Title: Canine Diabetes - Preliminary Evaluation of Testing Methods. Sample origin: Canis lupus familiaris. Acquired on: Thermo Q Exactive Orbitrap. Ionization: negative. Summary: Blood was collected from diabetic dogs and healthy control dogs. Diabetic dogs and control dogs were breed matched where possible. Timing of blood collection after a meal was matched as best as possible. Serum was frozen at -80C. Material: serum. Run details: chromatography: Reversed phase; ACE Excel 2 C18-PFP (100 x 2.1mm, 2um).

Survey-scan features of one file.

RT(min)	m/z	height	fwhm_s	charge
6.09	397.0311	3.3e5	3	1
6.09	441.0213	8.9e4	3	-
6.09	115.9990	8.7e4	55	-
6.09	327.0293	7.0e4	3	-
6.10	313.0789	5.6e5	2	1
6.10	557.1360	3.0e5	2	1
6.10	269.0892	2.9e5	3	1
6.10	325.0319	2.2e5	3	-
6.10	368.0846	1.5e5	2	1
6.10	625.1544	1.5e5	2	1
6.10	365.0507	1.4e5	2	1
6.10	403.0482	1.3e5	3	1
6.10	571.1302	9.1e4	2	1
6.10	619.1061	8.8e4	2	1
6.10	311.0628	7.7e4	2	-
6.10	135.0306	5.2e5	2	1
6.10	379.0506	4.4e5	3	-
6.10	381.0672	1.8e5	2	1
6.10	158.0094	9.2e4	43	-
6.10	365.0850	7.4e4	2	1
6.10	208.0648	1.8e5	5	-
6.10	403.0743	7.1e4	2	-
6.11	372.1156	9.6e4	2	-
6.11	326.1107	7.4e4	2	1
6.12	201.0151	8.5e4	43	-
6.13	298.9167	1.6e5	6	-
6.13	160.0255	9.3e4	15	-
6.15	89.0105	1.4e5	3	-
6.15	190.9284	2.9e5	170	-
6.17	92.0250	1.8e5	3	-
6.20	181.0367	1.9e5	3	-
6.20	159.0662	3.1e5	3	1
6.21	169.0982	1.3e5	3	1
6.21	142.0873	1.1e5	3	-
6.22	275.0708	8.7e4	2	1
6.22	100.9880	7.9e4	13	-
6.22	132.0303	1.7e5	85	-
6.22	289.9443	9.4e4	4	-
6.23	170.0918	3.2e5	3	-
6.23	114.0196	3.0e5	82	1
6.23	310.0019	1.5e5	5	1
6.23	362.0169	1.5e5	4	1
6.23	210.9723	1.2e5	3	-
6.23	126.0197	9.4e4	71	-
6.23	238.0792	7.0e4	4	-
6.23	429.0749	6.9e4	4	-
6.23	372.0795	6.4e5	2	1
6.23	328.0898	5.6e5	2	1
6.23	318.0606	2.9e5	2	1
6.23	350.0717	2.5e5	2	1
6.23	316.0671	2.1e5	3	1
6.23	221.9404	1.5e5	5	-
6.23	127.0150	1.4e5	213	-
6.23	169.0255	1.4e5	53	-
6.23	187.0360	1.2e5	43	-
6.23	144.0302	1.2e5	53	-
6.23	127.9993	8.0e4	32	-
6.23	288.0725	6.9e4	3	-
6.23	130.0146	5.9e5	60	1
6.23	300.0467	1.8e5	5	1
6.23	188.9863	1.1e5	6	-
6.23	149.0090	8.3e4	42	-
6.23	147.0456	6.9e4	3	-
6.24	180.0666	2.4e5	3	1
6.24	132.9950	2.1e5	3	-
6.24	148.9546	1.7e5	6	-
6.24	215.0323	1.4e5	5	-
6.24	226.0723	1.3e5	3	-
6.24	155.0099	8.7e4	44	-
6.24	208.0617	8.4e4	3	-
6.24	103.0034	4.3e5	55	-
6.24	97.0040	2.9e5	5	-
6.24	138.0309	2.2e5	20	-
6.24	112.0040	2.0e5	68	-
6.24	142.0146	1.2e5	45	-
6.24	146.0096	1.2e5	51	-
6.24	338.0194	1.2e5	4	-
6.24	295.0328	9.5e4	4	-
6.24	413.1028	7.8e4	3	1
6.25	171.0411	1.2e5	68	-
6.25	139.0149	1.2e5	64	-
6.25	89.0112	9.2e4	3	-
6.25	222.9354	8.5e4	7	-
6.25	247.0286	8.4e4	4	-
6.25	92.0250	2.1e5	6	-
6.25	102.0195	1.3e5	82	-
6.25	117.0192	1.1e5	6	-
6.25	96.9598	1.1e5	6	-
6.25	115.0149	9.1e4	86	-
6.26	79.9567	7.6e4	2	-
6.26	220.9925	3.0e5	5	1
6.26	286.9842	1.9e5	5	1
6.26	335.1012	7.6e4	2	-
6.27	330.9740	1.4e5	6	-
6.27	217.9889	2.5e5	5	-
6.28	117.0557	5.2e5	4	1
6.29	246.0981	9.9e4	2	-
6.30	203.0019	7.1e4	6	-
6.30	141.0194	1.5e5	3	-
6.31	92.0250	2.2e5	2	-
6.31	305.0544	1.7e5	2	1
6.32	315.0833	2.0e5	2	1
6.32	359.0730	8.1e4	2	1
6.33	137.0357	1.7e5	71	1
6.34	92.0066	2.0e5	13	-
6.35	254.0782	6.0e5	2	1
6.35	368.0709	5.1e5	2	1
6.35	390.0790	4.4e5	2	1
6.35	346.0891	3.2e5	2	1
6.35	412.0608	2.2e5	2	1
6.35	369.1299	1.1e5	2	1
6.36	256.0939	9.6e4	2	-
6.36	358.0422	7.9e4	2	-
6.38	159.0775	1.1e5	3	-
6.38	116.0717	1.1e5	3	-
6.39	92.0250	2.3e5	8	-
6.39	278.0644	1.9e5	2	1
6.41	220.0649	1.2e5	3	-
6.41	89.0754	7.6e4	2	-
6.42	88.9660	1.0e5	2	-
6.43	146.9611	3.1e5	317	-
6.44	257.0778	7.9e4	2	-
6.45	103.0147	1.5e5	101	-
6.46	294.0654	2.1e5	2	1
6.47	88.9656	1.1e5	11	-
6.47	75.0082	1.9e5	110	-
6.47	86.0243	7.6e4	79	-
6.48	118.0146	2.1e5	89	-
6.48	246.0730	5.8e5	2	1
6.48	282.0497	4.6e5	2	1
6.48	360.0657	1.4e5	2	1
6.48	336.0685	1.3e5	2	-
6.49	337.0353	1.3e5	3	1
6.49	144.0454	1.1e5	4	-
6.49	347.0846	8.4e4	2	-
6.49	343.0524	8.3e4	2	-
6.49	87.0195	6.9e4	3	-
6.49	275.0650	5.0e5	2	1
6.49	157.0254	1.5e5	73	1
6.49	236.0564	1.3e5	2	1
6.49	209.0930	1.1e5	3	1
6.50	84.0087	4.8e5	90	-
6.50	173.0455	2.6e5	3	1
6.51	92.0250	2.3e5	9	-
6.51	158.0822	8.5e4	2	-
6.52	147.0663	8.1e4	2	-
6.54	156.0666	9.5e4	15	-
6.55	96.0088	1.1e5	33	-
6.56	98.0245	2.4e5	112	-
6.57	283.0682	8.7e4	2	-
6.58	92.0066	1.8e5	3	-
6.58	206.0855	7.0e4	2	-
6.58	303.0832	1.7e5	2	1
6.58	293.0545	1.4e5	2	1
6.60	92.0250	2.2e5	2	-
6.61	92.0066	2.0e5	3	-
6.62	188.0928	1.4e5	3	1
6.63	308.0987	3.0e5	2	1
6.63	286.0908	3.0e5	2	-
6.63	254.0799	1.5e5	2	1
6.63	330.0807	8.2e4	2	-
6.63	287.0885	6.8e4	2	-
6.63	169.0982	1.8e5	3	1
6.64	92.0250	2.2e5	4	-
6.64	142.0873	1.4e5	3	-
6.66	92.0066	1.8e5	2	-
6.66	219.0774	3.6e5	2	1
6.67	143.0350	9.6e4	5	-
6.68	289.0864	1.4e5	5	1
6.69	281.0890	1.1e5	2	-
6.69	250.9689	1.2e5	3	-
6.69	153.0306	1.1e5	66	-
6.69	129.0307	1.1e5	87	-
6.69	143.0462	8.5e4	68	-
6.71	92.0250	2.1e5	3	-
6.71	158.0822	6.8e4	3	-
6.71	96.0088	1.2e5	71	-
6.71	328.0674	7.5e4	2	-
6.72	92.0066	1.9e5	3	-
6.73	296.0998	9.5e4	2	-
6.73	327.0945	3.7e5	2	1
6.73	317.0655	1.5e5	2	1
6.74	365.1354	1.4e5	2	1
6.74	130.0873	1.1e5	2	-
6.74	225.0880	2.9e5	3	1
6.74	248.9895	2.0e5	2	1
6.75	343.0892	1.2e5	2	1
6.75	212.0541	7.9e4	3	-
6.75	322.0868	7.2e4	2	-
6.75	143.0713	2.0e5	2	-
6.75	315.0832	7.4e4	2	-
6.76	231.0774	1.1e5	2	1
6.77	207.0874	7.5e4	2	-
6.79	265.0828	1.4e5	2	1
6.80	92.0250	1.9e5	5	-
6.81	235.0723	4.8e5	2	1
6.81	92.0066	2.0e5	5	-
6.81	99.0197	1.6e5	78	-
6.81	218.0458	7.4e4	2	1
6.81	97.0404	9.1e4	97	-
